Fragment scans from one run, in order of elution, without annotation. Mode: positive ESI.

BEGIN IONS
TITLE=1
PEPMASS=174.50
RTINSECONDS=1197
91.0533 13
102.0909 13
105.0675 14
121.0295 12
133.0654 10
135.0434 25
149.0227 65
150.0259 17
151.1175 11
157.1003 13
158.1531 100
159.1531 12
161.0970 11
170.0966 12
END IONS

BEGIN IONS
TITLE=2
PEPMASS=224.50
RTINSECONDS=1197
119.0858 11
121.0272 11
129.0686 13
138.0875 13
149.0233 100
150.0270 13
159.0678 21
173.0877 12
177.0560 12
205.1599 55
206.1611 17
217.1079 19
219.1768 16
220.1821 20
END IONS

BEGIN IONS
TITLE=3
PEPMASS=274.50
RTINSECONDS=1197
57.0704 4
74.0978 3
121.0296 4
149.0241 100
150.0276 12
205.0877 8
256.2996 4
270.2791 3
END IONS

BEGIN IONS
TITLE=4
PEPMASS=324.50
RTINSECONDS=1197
112.8956 37
147.0810 59
183.1026 27
281.2487 100
282.2480 33
285.2459 59
299.2609 30
300.3553 60
301.1414 65
303.2488 25
304.2994 59
310.3155 33
317.1143 75
321.2474 50
END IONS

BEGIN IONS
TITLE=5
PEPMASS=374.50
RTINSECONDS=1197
129.0582 29
133.0869 29
149.0219 100
163.0743 41
227.1286 85
228.1305 26
327.0794 29
341.0893 35
353.2572 34
355.1030 30
358.3671 41
368.3202 39
369.1612 28
371.2965 93
END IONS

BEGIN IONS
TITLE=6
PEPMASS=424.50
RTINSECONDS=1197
112.8940 25
149.0224 18
271.1514 72
347.3186 37
371.2935 68
372.3001 26
397.3006 100
398.3096 36
401.2759 23
406.2682 22
409.1917 28
411.2827 27
415.3107 29
422.3307 22
END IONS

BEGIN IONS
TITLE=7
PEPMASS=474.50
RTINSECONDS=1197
294.3176 22
315.1820 29
341.0171 34
409.3079 19
429.0981 21
441.3197 60
445.1193 26
446.1253 21
458.3466 47
459.3459 46
466.3310 100
467.3295 32
468.3482 23
471.2921 19
END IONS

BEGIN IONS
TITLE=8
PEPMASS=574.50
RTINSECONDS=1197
104.1064 14
184.0734 42
185.0776 6
503.2552 10
529.2669 6
532.3800 12
550.3873 100
551.3914 69
552.3931 19
562.3287 48
563.3331 19
564.3279 9
567.3281 8
572.3697 10
END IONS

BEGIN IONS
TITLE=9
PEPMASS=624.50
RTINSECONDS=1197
221.0813 21
281.0516 19
355.0669 66
356.0690 28
357.0656 20
546.3473 24
562.3256 64
605.3767 18
609.4391 21
610.1830 100
611.1816 61
611.3546 66
612.1769 58
613.1864 25
END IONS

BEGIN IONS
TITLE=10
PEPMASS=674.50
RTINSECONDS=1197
184.0736 77
429.0859 41
503.3011 38
562.3246 52
588.3442 60
589.3486 28
653.4423 44
654.4402 32
655.3814 100
656.3869 50
657.3452 32
661.4202 47
663.4339 29
671.3509 29
END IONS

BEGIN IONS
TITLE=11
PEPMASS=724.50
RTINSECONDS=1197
184.0731 85
185.0739 7
547.3356 5
562.3267 6
588.3390 6
682.4565 8
703.5731 100
704.5840 55
705.5820 16
706.5363 7
709.4500 15
710.4561 6
711.4690 6
722.4937 6
END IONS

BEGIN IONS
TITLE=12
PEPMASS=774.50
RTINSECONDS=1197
184.0739 78
562.3232 6
753.4794 17
756.5545 37
757.5610 19
758.2303 6
758.5712 28
759.5754 13
760.5880 100
761.5911 49
762.5847 15
768.5860 15
769.5948 9
772.5791 13
END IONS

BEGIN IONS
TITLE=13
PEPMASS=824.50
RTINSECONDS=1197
184.0738 36
562.3323 9
800.5336 6
806.5686 100
807.5733 60
808.5691 25
809.5793 6
810.5948 40
811.6020 24
812.5962 18
818.5158 7
820.5909 9
821.5229 6
822.5302 6
END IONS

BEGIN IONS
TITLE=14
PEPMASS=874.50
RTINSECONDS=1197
562.3250 100
563.3325 41
588.3511 65
589.3479 31
644.4394 25
647.5547 26
855.4326 26
856.5475 34
860.5853 30
863.6163 30
866.5031 40
868.5266 28
870.5483 60
872.5429 42
END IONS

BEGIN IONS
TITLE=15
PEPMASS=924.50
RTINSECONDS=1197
546.3461 38
562.3294 100
588.3489 77
604.4490 40
627.5460 49
826.2621 35
901.5424 54
908.5172 54
909.5737 36
910.5309 30
922.0094 49
922.3832 32
922.6545 33
922.9865 53
END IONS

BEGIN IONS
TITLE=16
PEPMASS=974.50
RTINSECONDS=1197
524.3882 25
562.3293 100
563.3318 34
564.3353 25
588.3449 57
916.1732 23
952.6733 31
958.1647 29
958.2885 24
959.6420 29
960.1599 28
963.5927 28
969.2136 30
970.1430 28
END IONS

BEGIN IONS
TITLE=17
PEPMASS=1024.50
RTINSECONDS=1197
562.3307 100
563.3295 35
572.3665 32
588.3444 69
589.3395 36
741.5362 25
976.1337 25
1003.9899 25
1007.5715 30
1013.4478 24
1016.2326 24
1017.5070 27
1018.4778 27
1021.6175 30
END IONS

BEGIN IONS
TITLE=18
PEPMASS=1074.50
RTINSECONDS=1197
562.3289 100
588.3411 47
908.2909 27
944.1299 58
1051.5590 50
1057.5826 26
1057.7384 30
1059.4553 35
1059.8960 33
1061.6230 26
1066.1167 30
1068.8390 30
1070.3931 30
1072.5934 47
END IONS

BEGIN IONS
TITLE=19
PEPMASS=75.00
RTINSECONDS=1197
51.0223 5
53.0014 16
53.0384 5
55.0550 3
56.0477 2
59.0498 100
60.0450 7
60.0792 3
61.0325 12
69.0426 9
70.0655 3
72.0830 5
73.0695 2
END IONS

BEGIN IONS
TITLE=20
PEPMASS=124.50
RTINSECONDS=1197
58.0646 47
59.0484 49
59.0708 20
65.0377 35
70.0643 8
73.0648 15
109.0086 10
114.0916 13
116.0691 10
118.0853 100
119.0846 10
121.0293 34
122.0380 9
122.0900 8
END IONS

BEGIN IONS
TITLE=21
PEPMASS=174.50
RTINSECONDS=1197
57.0694 12
73.0650 11
117.0655 17
121.0284 11
133.0636 13
135.0426 30
149.0222 65
152.1436 12
153.0987 14
157.0907 15
158.0925 15
158.1521 100
163.0373 16
170.0952 16
END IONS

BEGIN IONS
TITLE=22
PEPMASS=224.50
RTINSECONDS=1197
129.0700 13
133.1016 11
145.0990 13
149.0243 100
159.0683 11
165.0771 13
177.0544 11
177.1262 14
203.1447 13
205.1613 66
217.1074 14
219.1754 14
220.1811 23
222.1102 19
END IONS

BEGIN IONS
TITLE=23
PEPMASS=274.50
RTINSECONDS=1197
57.0704 4
74.0977 4
121.0301 3
149.0240 100
150.0273 21
205.0880 6
256.3011 5
270.2894 2
END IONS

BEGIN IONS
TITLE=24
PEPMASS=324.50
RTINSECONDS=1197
112.8965 25
147.0807 30
183.1044 24
281.2503 100
285.2441 53
299.2603 29
300.3573 38
301.1425 39
304.3008 44
310.3128 21
315.2201 25
317.1171 45
321.2380 35
322.2481 21
END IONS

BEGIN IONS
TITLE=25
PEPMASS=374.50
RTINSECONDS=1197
112.8950 24
121.0651 28
129.0558 25
149.0246 100
163.0752 49
167.0331 25
199.0742 23
227.1278 78
341.0970 30
358.3642 23
368.3128 23
371.2208 24
371.2960 84
372.2952 46
END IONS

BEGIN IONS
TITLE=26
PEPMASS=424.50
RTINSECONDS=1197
133.0871 17
271.1580 65
347.3128 31
371.2968 80
372.2986 27
389.3063 17
397.3032 100
398.3004 22
400.3367 17
406.2716 28
408.2798 18
414.3428 21
415.3257 30
419.2828 25
END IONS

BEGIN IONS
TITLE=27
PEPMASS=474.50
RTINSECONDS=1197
294.3173 26
315.1834 32
341.0226 38
341.3044 25
409.3157 19
427.3146 22
429.0932 25
441.3273 68
442.3262 19
445.1236 38
458.3479 40
459.3472 31
466.3316 100
468.3410 29
END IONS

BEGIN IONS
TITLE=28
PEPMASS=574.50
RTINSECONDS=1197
104.1060 16
184.0731 39
503.2504 14
529.2672 9
532.3732 17
533.3763 7
550.3837 100
551.3881 73
552.3918 24
562.3238 64
563.3293 24
564.3236 13
567.3231 10
572.3666 16
END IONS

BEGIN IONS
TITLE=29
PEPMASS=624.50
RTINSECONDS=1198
221.0844 13
281.0559 12
355.0665 38
356.0693 20
357.0658 13
546.3502 22
562.3239 31
605.3743 14
610.1814 100
611.1846 43
611.3516 37
612.1783 37
613.1922 20
613.3539 15
END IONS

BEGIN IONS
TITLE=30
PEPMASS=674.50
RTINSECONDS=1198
184.0725 78
341.0173 43
429.0897 60
503.3039 57
562.3275 93
588.3429 67
653.4383 50
654.4304 39
655.4008 100
656.3809 59
662.4272 61
663.4502 47
664.4576 43
665.4251 57
END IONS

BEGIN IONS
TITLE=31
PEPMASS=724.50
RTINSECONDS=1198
184.0738 87
185.0782 7
547.3343 5
562.3253 7
588.3496 5
682.4629 6
701.3794 6
703.5772 100
704.5819 51
705.5840 15
706.5818 5
707.5516 5
709.4573 16
722.4980 5
END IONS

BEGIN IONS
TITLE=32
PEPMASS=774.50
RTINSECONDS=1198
184.0738 78
562.3243 7
753.4709 15
756.5546 40
757.5565 20
758.5683 29
759.5732 17
760.5867 100
761.5885 47
762.5845 20
766.5448 7
768.5917 20
769.5834 8
772.5583 11
END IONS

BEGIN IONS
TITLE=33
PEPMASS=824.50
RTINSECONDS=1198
184.0740 39
562.3311 9
804.5668 7
806.5720 100
807.5759 53
808.5800 24
809.5891 7
810.5989 49
811.6086 27
812.6232 16
813.6220 8
818.5503 9
820.5389 19
822.5420 15
END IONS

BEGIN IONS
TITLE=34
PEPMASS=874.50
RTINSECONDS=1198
562.3334 100
563.3292 32
564.3249 25
588.3423 75
599.5048 30
660.4366 31
741.5428 29
851.5803 26
852.5992 38
860.5341 32
864.6105 41
867.5323 50
868.5579 31
872.5032 25
END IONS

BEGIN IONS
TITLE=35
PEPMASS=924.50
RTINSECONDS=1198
562.3307 100
588.3544 28
662.4488 30
754.3257 27
810.3019 26
903.5084 35
904.5494 38
905.5290 26
906.6573 26
907.6835 41
913.5532 35
918.0095 27
920.5983 26
922.0251 39
END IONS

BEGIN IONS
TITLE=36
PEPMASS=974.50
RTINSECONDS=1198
503.2423 37
529.2761 31
562.3276 100
563.3360 73
588.3483 73
589.3666 36
900.1968 32
953.6863 27
955.5830 40
958.2098 33
960.1829 37
962.1630 52
971.6552 27
972.1302 39
END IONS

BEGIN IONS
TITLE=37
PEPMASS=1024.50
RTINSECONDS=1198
546.3762 36
550.3961 30
562.3215 100
563.3309 59
564.3345 29
588.3534 50
589.3462 70
741.5316 40
844.5574 26
962.1744 26
1001.4089 39
1001.9313 50
1016.0165 36
1022.8701 32
END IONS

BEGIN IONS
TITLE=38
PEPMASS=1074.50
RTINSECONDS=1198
562.3205 100
563.3293 35
564.3319 24
572.3806 20
588.3423 82
590.3442 19
741.5150 34
904.0483 24
962.1843 27
976.1637 27
980.1210 18
1054.4811 31
1054.7487 84
1061.7407 18
END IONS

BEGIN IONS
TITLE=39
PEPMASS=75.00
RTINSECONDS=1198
53.0006 7
53.0378 3
55.0152 2
55.0553 3
56.0501 2
57.0339 8
59.0482 100
60.0488 8
61.0297 4
65.0374 2
69.0427 15
70.0481 2
72.0773 2
END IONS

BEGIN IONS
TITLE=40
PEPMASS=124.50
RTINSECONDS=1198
58.0661 57
59.0496 37
59.0739 17
65.0389 32
72.0804 14
77.0409 8
79.0555 6
91.0535 9
93.0342 9
106.0675 14
109.0124 7
118.0882 100
119.0886 17
121.0307 32
END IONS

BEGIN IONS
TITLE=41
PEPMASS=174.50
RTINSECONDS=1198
65.0383 12
102.0909 14
118.0828 10
121.0285 11
133.0678 10
135.0443 13
135.0995 10
149.0253 51
155.0601 10
158.1555 100
162.1177 13
163.1248 10
171.1522 14
172.1079 11
END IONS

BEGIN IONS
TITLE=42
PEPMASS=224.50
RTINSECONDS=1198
73.0652 15
129.0693 15
131.0874 15
149.0246 100
159.0672 23
173.0820 15
177.1305 16
197.1078 12
205.1605 38
214.0904 18
217.1095 12
219.1798 14
220.1858 17
222.1148 14
END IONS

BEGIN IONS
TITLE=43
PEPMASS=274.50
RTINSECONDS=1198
57.0700 5
74.0960 5
121.0279 3
149.0228 100
150.0257 15
205.0853 6
256.3009 5
END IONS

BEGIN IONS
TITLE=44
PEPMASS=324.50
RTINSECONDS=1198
112.8943 23
147.0800 54
183.1015 21
211.2041 42
281.2470 68
282.2531 29
285.2414 100
299.2526 25
300.3542 29
301.1407 52
303.2534 41
304.2994 48
317.1112 66
321.2416 57
END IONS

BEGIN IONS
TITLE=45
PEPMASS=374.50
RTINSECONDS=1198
112.8969 24
133.0932 17
149.0245 75
163.0779 30
227.1316 50
299.1665 22
341.0941 16
355.0938 25
355.2840 17
357.2768 15
358.3703 18
361.2021 19
371.2949 100
372.2911 20
END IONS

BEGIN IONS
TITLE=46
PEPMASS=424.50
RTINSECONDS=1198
271.1543 54
341.0195 13
347.3179 23
371.2948 100
372.3015 15
389.3088 21
397.3023 75
401.2956 14
406.2746 20
407.3248 12
408.2954 20
409.2884 17
414.3324 16
415.3203 26
END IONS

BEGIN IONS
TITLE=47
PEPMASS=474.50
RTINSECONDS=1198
294.3155 42
315.1832 24
341.0194 38
341.3054 26
427.3262 20
429.0934 25
441.3208 51
445.1234 29
448.3235 25
458.3503 39
459.3489 30
466.3304 100
467.3325 35
468.3445 35
END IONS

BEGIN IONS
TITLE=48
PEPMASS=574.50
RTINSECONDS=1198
104.1056 11
184.0726 37
503.2535 17
513.2924 8
529.2644 9
532.3729 13
533.3810 9
550.3843 100
551.3885 65
552.3886 17
562.3250 56
563.3270 19
564.3286 9
572.3660 12
END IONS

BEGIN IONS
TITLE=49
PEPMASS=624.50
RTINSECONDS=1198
221.0832 21
281.0515 21
355.0689 70
356.0685 27
357.0602 18
546.3494 18
562.3278 35
606.4445 18
609.4529 18
610.1816 100
611.1843 58
611.3525 44
612.1818 59
613.1832 25
END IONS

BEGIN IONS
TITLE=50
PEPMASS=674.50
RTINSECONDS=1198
184.0743 85
341.0189 41
355.0708 40
429.0894 65
503.3032 58
562.3269 53
588.3423 89
653.4529 53
654.4370 40
655.3870 100
659.3862 47
663.4310 68
665.4396 74
667.4564 58
END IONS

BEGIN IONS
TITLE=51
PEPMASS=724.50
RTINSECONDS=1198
184.0729 79
185.0751 6
547.3337 5
562.3264 9
588.3407 6
682.4586 6
683.4466 5
703.5717 100
704.5807 50
705.5850 15
707.5074 6
709.4465 16
710.4658 7
722.5153 9
END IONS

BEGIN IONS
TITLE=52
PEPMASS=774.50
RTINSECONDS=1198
184.0731 83
562.3223 7
753.4778 13
754.5078 13
756.5498 37
757.5463 24
758.5620 30
759.2233 7
759.5601 16
760.5826 100
761.5842 53
762.5884 13
768.5668 24
772.5869 7
END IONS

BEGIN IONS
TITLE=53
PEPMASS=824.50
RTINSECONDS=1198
184.0745 42
562.3288 9
804.5533 8
805.5832 6
806.5689 100
807.5760 52
808.5781 31
809.5799 10
810.5936 48
811.6030 32
812.6159 10
818.5067 10
820.5134 10
822.5357 12
END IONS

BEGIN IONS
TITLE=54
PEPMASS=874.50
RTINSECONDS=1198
562.3320 100
588.3499 78
660.4337 34
850.5845 31
854.5748 30
855.5480 34
856.5728 47
858.5805 47
864.6157 36
866.5189 30
869.5616 43
870.5604 33
871.4780 38
872.5746 55
END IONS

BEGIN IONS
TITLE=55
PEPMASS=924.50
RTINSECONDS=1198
562.3235 100
563.3332 43
564.3305 29
588.3489 41
627.5320 33
692.4033 28
741.5154 45
812.2787 40
856.3020 31
866.2573 30
905.5494 39
908.6453 34
909.5515 62
922.5241 29
END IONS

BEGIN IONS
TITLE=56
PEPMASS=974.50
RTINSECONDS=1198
562.3261 100
563.3295 34
588.3387 38
692.3771 21
900.2074 26
904.2003 17
916.1536 26
952.6630 27
954.1740 18
958.6364 30
959.6389 32
967.6801 25
970.6949 23
971.6166 17
END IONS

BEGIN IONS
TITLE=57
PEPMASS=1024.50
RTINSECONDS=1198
546.3505 24
562.3245 100
563.3314 28
565.3195 28
588.3435 87
589.3333 33
899.3319 27
996.5467 28
1006.1187 24
1012.7280 27
1013.5070 34
1019.7010 28
1019.9597 30
1021.1807 24
END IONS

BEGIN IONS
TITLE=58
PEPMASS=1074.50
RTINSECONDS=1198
562.3243 100
564.3328 32
588.3352 50
589.3470 25
741.5330 21
944.1510 25
1054.6147 22
1060.6725 19
1064.8251 25
1065.8713 36
1067.8885 25
1068.9904 22
1070.8088 34
1072.7910 21
END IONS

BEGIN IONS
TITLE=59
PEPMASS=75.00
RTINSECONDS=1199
51.0218 4
53.0013 17
53.0392 4
56.0495 3
59.0485 100
60.0484 8
60.0810 2
61.0289 10
65.0387 4
68.0476 2
69.0445 8
71.0539 2
END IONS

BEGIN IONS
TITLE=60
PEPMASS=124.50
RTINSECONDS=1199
58.0653 52
59.0498 69
59.0734 17
65.0395 39
72.0806 9
73.0653 12
77.0407 13
91.0552 17
108.0817 10
109.0144 9
118.0875 100
121.0300 36
121.0911 11
122.0965 12
END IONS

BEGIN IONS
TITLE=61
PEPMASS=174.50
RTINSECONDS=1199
57.0696 12
77.0385 13
102.0928 11
107.0486 11
135.0436 18
149.0238 47
150.0259 12
158.0960 16
158.1540 100
159.1579 10
162.1118 13
163.0537 13
163.1279 18
170.0949 14
END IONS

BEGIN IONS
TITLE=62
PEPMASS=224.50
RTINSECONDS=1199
112.8949 11
121.0287 14
131.0845 12
145.0970 13
149.0229 100
150.0242 12
159.0637 20
161.0922 13
203.1450 12
205.1568 42
217.1043 18
219.1671 18
220.1845 28
222.1145 13
END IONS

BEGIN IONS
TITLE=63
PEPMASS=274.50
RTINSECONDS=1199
57.0708 4
74.0969 3
121.0295 4
149.0243 100
150.0273 17
205.0870 7
256.3001 6
END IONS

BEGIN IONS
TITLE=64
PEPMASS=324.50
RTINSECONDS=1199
112.8968 17
147.0806 29
183.1042 17
211.2059 28
281.2482 59
285.2448 100
286.2499 24
299.2617 19
300.3572 20
301.1456 27
303.2528 39
304.3003 39
317.1183 44
321.2435 34
END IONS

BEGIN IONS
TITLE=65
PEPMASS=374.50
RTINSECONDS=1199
112.8961 37
121.0653 18
133.0938 20
149.0251 86
163.0781 25
165.0903 20
199.9252 20
227.1293 46
259.1657 31
333.2801 18
341.0982 23
353.2683 23
371.2991 100
372.3027 34
END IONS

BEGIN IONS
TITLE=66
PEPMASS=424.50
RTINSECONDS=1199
149.0235 13
271.1534 44
347.3209 29
371.2953 100
372.2939 31
373.2859 15
397.3054 74
398.2942 18
401.2989 13
406.2687 29
407.3253 20
413.2686 14
414.3388 27
419.2772 20
END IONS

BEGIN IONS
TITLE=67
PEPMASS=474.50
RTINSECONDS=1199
294.3133 31
312.3240 18
315.1799 18
341.0171 16
415.3279 11
429.0905 11
441.3154 35
445.1160 18
448.3196 14
458.3442 19
459.3539 19
466.3293 100
467.3293 51
468.3355 38
END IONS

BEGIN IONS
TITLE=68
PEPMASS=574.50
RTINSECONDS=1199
104.1084 14
184.0750 41
503.2569 9
529.2706 8
532.3771 11
533.3783 6
550.3896 100
551.3931 67
552.3987 16
562.3299 53
563.3345 15
564.3394 8
567.3311 5
572.3737 12
END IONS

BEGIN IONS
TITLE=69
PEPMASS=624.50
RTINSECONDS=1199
221.0853 18
355.0748 62
356.0705 21
546.3537 25
562.3269 35
609.4506 25
610.1868 100
611.1830 47
611.3574 46
612.1847 52
612.3587 20
613.1865 31
617.4313 20
620.4376 17
END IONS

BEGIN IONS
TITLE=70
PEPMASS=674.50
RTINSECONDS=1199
184.0727 50
429.0877 43
503.2986 40
562.3199 53
588.3395 39
651.4332 38
653.4361 44
655.3831 44
656.3845 31
664.4543 30
665.4260 100
666.4370 34
667.4557 37
672.4800 26
END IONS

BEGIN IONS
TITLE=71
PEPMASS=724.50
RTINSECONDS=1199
184.0737 86
185.0766 7
547.3367 4
589.3417 5
682.4532 10
683.4592 5
703.5756 100
704.5798 53
705.5793 14
709.4490 19
710.4515 10
711.4655 6
718.5806 5
722.5101 6
END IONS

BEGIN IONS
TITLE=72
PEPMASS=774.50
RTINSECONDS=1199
184.0731 97
753.4718 18
754.4919 11
756.5522 41
757.5565 21
758.5688 31
759.5706 17
760.5840 100
761.5864 50
762.5903 16
766.5419 9
768.5743 24
769.5896 11
772.5728 9
END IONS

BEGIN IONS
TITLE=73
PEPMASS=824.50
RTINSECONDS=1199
184.0739 42
562.3315 8
804.5646 9
805.5790 7
806.5709 100
807.5734 55
808.5734 26
809.5869 8
810.6003 45
811.6078 24
812.6160 11
818.5261 7
820.5336 10
822.5318 8
END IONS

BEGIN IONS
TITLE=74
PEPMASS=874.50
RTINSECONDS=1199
562.3249 100
572.3792 23
588.3391 48
589.3500 30
682.4064 22
852.5322 41
854.5837 28
856.5352 25
858.4491 24
858.5714 46
862.5939 28
868.5864 27
871.5009 22
872.5905 42
END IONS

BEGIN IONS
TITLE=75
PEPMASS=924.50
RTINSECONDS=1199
562.3243 100
563.3253 42
588.3524 58
802.3140 38
886.2186 42
901.5081 37
903.5112 47
906.2579 44
907.2559 42
908.6606 57
909.6840 54
910.4607 37
910.5842 54
919.4557 64
END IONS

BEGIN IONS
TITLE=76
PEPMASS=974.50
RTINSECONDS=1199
562.3324 100
588.3419 56
902.1952 28
924.2560 27
954.1260 33
955.6053 25
956.1648 27
957.5535 23
958.1590 38
962.5159 23
965.4749 24
966.4713 23
970.4568 35
972.1304 27
END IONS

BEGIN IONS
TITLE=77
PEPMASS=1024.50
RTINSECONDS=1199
550.3870 28
562.3357 100
563.3307 51
564.3237 28
588.3426 78
741.5265 31
958.1740 31
1004.4165 36
1010.6211 30
1011.7002 36
1012.0897 32
1012.6185 48
1016.6143 32
1018.5551 28
END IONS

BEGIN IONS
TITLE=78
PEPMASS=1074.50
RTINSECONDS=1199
542.2423 37
562.3333 100
588.3513 94
692.3837 45
798.5359 42
1051.8715 37
1052.9781 41
1055.5725 55
1058.5211 46
1064.4175 79
1067.2319 42
1068.4943 46
1068.8914 37
1069.7581 47
END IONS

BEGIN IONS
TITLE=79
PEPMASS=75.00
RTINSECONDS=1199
53.0029 10
55.0561 4
58.0662 3
58.8717 4
59.0501 100
60.0494 9
60.0832 4
61.0309 13
65.0416 2
68.0494 3
68.9899 2
69.0459 16
70.0644 3
72.0802 3
END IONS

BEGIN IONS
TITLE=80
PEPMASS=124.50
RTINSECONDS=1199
58.0654 38
59.0506 57
59.0724 14
65.0401 28
73.0663 14
93.0354 9
93.0589 10
108.0835 12
117.0717 9
118.0864 100
119.0876 13
120.0797 9
121.0285 19
122.0978 11
END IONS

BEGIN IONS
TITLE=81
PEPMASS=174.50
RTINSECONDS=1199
57.0691 10
102.0906 21
107.0854 14
133.0656 12
135.0426 23
135.0938 14
141.0697 11
149.0223 76
158.0923 13
158.1544 100
162.1208 16
163.0394 22
163.1305 10
165.0957 12
END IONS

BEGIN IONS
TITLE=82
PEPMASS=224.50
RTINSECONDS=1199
135.1151 14
147.0803 13
149.0213 100
155.0712 12
159.0633 28
175.1447 12
177.0528 15
193.1604 11
205.1585 50
206.1626 19
217.1069 22
219.1756 19
220.1821 19
221.1855 12
END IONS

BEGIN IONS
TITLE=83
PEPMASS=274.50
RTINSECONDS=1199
57.0705 3
74.0973 2
121.0296 3
149.0244 100
150.0271 11
205.0882 7
256.3020 6
END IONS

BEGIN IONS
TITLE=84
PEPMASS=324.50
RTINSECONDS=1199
112.8969 26
147.0825 45
197.9269 33
211.2079 35
281.2512 59
282.2523 33
285.2433 100
286.2457 20
300.3555 22
301.1472 35
303.2535 41
304.3010 41
317.1188 58
321.2430 37
END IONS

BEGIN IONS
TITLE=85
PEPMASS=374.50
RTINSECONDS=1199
112.8959 14
149.0254 49
163.0809 16
199.9240 19
227.1301 28
333.2776 22
341.0922 13
353.2688 16
355.0730 18
355.2782 15
359.1981 13
367.2894 15
371.2977 100
372.3050 27
END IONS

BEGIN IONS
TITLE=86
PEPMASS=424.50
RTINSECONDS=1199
185.1185 18
271.1523 37
347.3119 17
371.2932 100
372.2948 36
389.3034 26
397.2983 62
401.2846 14
406.2704 18
407.2756 16
407.3157 20
414.3277 19
415.3279 20
419.2696 18
END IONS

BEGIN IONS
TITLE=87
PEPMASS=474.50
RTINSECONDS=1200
294.3161 33
312.3283 17
341.0157 19
429.0922 11
441.3178 23
445.1176 20
448.3188 16
450.3418 10
458.3498 16
459.3405 11
466.3290 100
467.3295 35
468.3446 29
469.3440 11
END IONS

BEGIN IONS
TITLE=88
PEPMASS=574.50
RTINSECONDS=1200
104.1082 16
184.0749 39
503.2565 14
529.2734 11
532.3770 14
533.3808 8
550.3899 100
551.3940 65
552.3962 20
562.3298 62
563.3375 25
564.3358 15
567.3325 7
572.3744 15
END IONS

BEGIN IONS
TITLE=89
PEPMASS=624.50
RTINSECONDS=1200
221.0831 19
355.0713 57
356.0762 27
562.3308 47
606.4512 19
609.4592 20
610.1875 100
610.4683 20
611.1832 73
611.3503 40
612.1772 54
612.3652 19
613.1926 20
621.3995 16
END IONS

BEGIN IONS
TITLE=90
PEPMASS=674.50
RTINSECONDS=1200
184.0729 59
429.0904 40
503.3148 33
562.3352 34
588.3360 40
653.4465 63
655.3818 81
656.3974 33
657.3746 33
663.4376 31
664.4568 33
665.4308 100
666.4183 45
667.4304 47
END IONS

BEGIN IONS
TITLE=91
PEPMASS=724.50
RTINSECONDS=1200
184.0738 82
185.0756 7
562.3245 6
588.3521 7
682.4656 5
702.3855 4
703.5767 100
704.5794 52
705.5788 17
706.5406 8
709.4447 18
710.4598 7
716.5116 5
719.5623 5
END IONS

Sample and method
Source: Homo sapiens
Instrument: TripleTOF 5600+
Method: SWATH positive mode
Material: serum
Clinical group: NASH without carcinoma
Study: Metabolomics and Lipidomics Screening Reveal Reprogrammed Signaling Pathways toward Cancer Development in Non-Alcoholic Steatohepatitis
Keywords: NASH, HCC, Cancer, Metabolomics
